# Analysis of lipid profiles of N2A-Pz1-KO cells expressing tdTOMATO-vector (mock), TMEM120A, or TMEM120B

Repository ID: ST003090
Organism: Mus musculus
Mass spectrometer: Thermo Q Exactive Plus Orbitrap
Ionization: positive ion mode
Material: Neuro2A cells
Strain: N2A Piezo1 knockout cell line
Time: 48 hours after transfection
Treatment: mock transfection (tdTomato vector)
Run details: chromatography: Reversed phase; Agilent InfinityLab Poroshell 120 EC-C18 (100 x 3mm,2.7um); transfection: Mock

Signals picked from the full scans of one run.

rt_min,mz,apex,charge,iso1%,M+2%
19.46,974.9467,6.1e5,1,73,-
19.50,979.9020,1.6e5,1,73,30
19.57,1000.9626,7.9e4,-,-,-
19.68,992.9576,2.3e5,1,67,26
19.74,1018.9733,5.5e5,1,72,26
19.74,1023.9285,1.3e5,-,-,-
19.77,1024.9320,8.5e4,-,-,-
19.78,1044.9889,3.4e5,1,76,31
19.79,1049.9442,8.0e4,-,-,-
19.81,1163.0521,9.3e4,-,-,-
19.83,1164.0554,7.7e4,1,39,-
19.86,1071.0044,8.4e4,-,-,-
19.89,780.7586,1.9e5,1,58,-
19.92,370.3545,2.4e5,1,14,-
19.92,759.6984,8.3e4,1,60,-
19.93,785.7139,9.1e4,1,58,18
19.96,754.7430,7.6e4,1,59,-
20.05,950.9469,5.0e5,1,68,25
20.06,955.9021,1.5e5,1,68,23
20.09,976.9626,6.2e5,1,72,25
20.10,981.9177,1.9e5,1,68,27
20.13,1003.9816,1.6e5,-,-,-
20.15,1004.9887,7.8e4,-,-,-
20.16,1002.9782,2.3e5,-,-,-
20.21,307.0991,8.7e4,-,-,-
20.25,393.2970,7.7e4,-,-,-
20.41,1047.0043,3.7e5,1,77,29
20.43,1051.9596,8.6e4,-,-,-
20.47,1077.9751,7.9e4,1,83,28
20.50,1073.0198,3.4e5,1,79,34
20.53,1191.0830,1.0e5,1,85,35
20.54,1100.0389,8.4e4,1,57,-
20.57,1099.0355,1.1e5,-,-,-
20.72,369.3512,3.7e5,1,30,5
20.81,979.9815,1.0e5,-,-,-
20.84,978.9781,1.4e5,-,-,-
20.86,1004.9937,2.3e5,1,74,-
20.89,441.2971,7.8e4,-,-,-
20.90,1031.0094,9.4e4,-,-,-
21.22,1075.0355,2.4e5,1,75,32
21.28,1101.0512,2.5e5,1,77,33
21.37,1127.0669,8.6e4,1,84,-
21.47,360.3233,2.7e5,-,-,-
21.54,375.1563,1.8e5,-,-,-
21.56,413.2658,8.4e4,-,-,-
21.69,1033.0252,1.1e5,1,74,-
22.05,331.2087,8.2e4,-,-,-
22.07,516.2088,2.3e5,1,27,-
22.16,365.1357,1.6e5,1,23,-
22.17,383.2036,4.7e5,1,21,-
22.19,360.1502,1.1e5,1,14,-
22.20,337.1043,1.6e5,-,-,-
22.20,365.1057,1.5e5,-,-,-
22.22,399.1782,1.2e5,1,20,-
22.25,515.0083,2.2e5,1,14,-
22.25,597.0113,8.4e4,1,16,-
22.26,351.0017,4.9e5,1,9,2
22.26,433.0049,3.8e5,1,11,-
22.28,874.6542,1.6e5,1,51,16
22.28,846.6229,1.2e5,1,50,18
22.28,812.5425,1.2e5,1,47,-
22.29,329.0072,1.4e5,1,6,14
22.31,353.2225,8.5e4,1,25,-
22.35,762.5289,8.4e4,-,-,-
22.35,838.5603,7.9e4,-,-,-
22.37,818.5918,7.9e4,-,-,-
22.38,790.5602,3.5e5,1,46,12
22.39,836.5446,7.9e4,1,51,-
22.60,319.0551,1.2e5,-,-,-
22.60,404.9933,1.1e5,-,-,-
22.61,322.9901,1.9e5,1,10,3
22.62,361.1020,9.2e4,-,-,-
22.68,301.0445,1.3e5,-,-,-
22.70,377.0796,8.0e4,1,15,8
22.71,496.9571,1.7e5,-,-,-
22.76,414.9538,1.2e5,1,13,-
22.89,316.9970,7.9e4,-,-,-
